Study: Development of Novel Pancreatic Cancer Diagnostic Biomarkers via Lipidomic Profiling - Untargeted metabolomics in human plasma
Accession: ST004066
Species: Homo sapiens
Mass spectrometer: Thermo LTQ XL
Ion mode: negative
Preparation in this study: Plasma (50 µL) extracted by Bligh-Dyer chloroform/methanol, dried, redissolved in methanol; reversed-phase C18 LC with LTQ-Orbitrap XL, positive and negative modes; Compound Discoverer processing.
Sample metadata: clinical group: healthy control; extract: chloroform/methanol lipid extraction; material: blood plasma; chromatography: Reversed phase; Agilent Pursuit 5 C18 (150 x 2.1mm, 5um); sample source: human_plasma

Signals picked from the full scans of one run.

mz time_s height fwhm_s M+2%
91.0 9 7.7e5 3 -
157.0 9 7.4e4 21 -
378.9 11 7.5e4 14 -
205.0 11 6.1e4 10 -
232.9 30 6.3e4 14 -
91.0 32 7.7e5 15 -
91.0 49 1.6e6 3 -
91.0 57 1.3e6 4 -
162.8 61 6.0e5 4 -
197.8 61 4.5e5 3 -
195.8 61 3.4e5 2 -
154.9 61 3.2e5 3 -
156.9 61 2.2e5 4 -
199.8 61 2.2e5 2 -
144.9 61 1.5e5 2 -
146.9 61 1.5e5 2 -
160.8 62 6.1e5 4 -
138.9 62 1.5e5 2 -
150.9 63 1.4e6 4 -
152.9 63 1.4e6 4 -
268.8 63 1.1e6 3 -
210.8 63 8.3e5 4 -
270.8 63 6.9e5 3 -
154.9 63 4.3e5 2 -
96.9 63 2.5e5 3 -
266.8 64 6.5e5 3 -
208.8 64 6.1e5 4 -
215.0 64 3.7e6 6 -
94.9 64 1.4e6 6 -
217.0 64 1.1e6 6 -
92.9 65 1.4e6 6 -
91.0 65 1.3e6 18 -
187.0 65 6.6e5 6 -
218.9 65 3.4e5 5 -
220.9 65 3.4e5 4 -
173.0 65 2.9e5 4 -
225.1 66 1.5e6 10 -
269.1 66 3.9e5 12 -
179.1 67 1.5e6 10 -
228.9 67 4.9e5 10 -
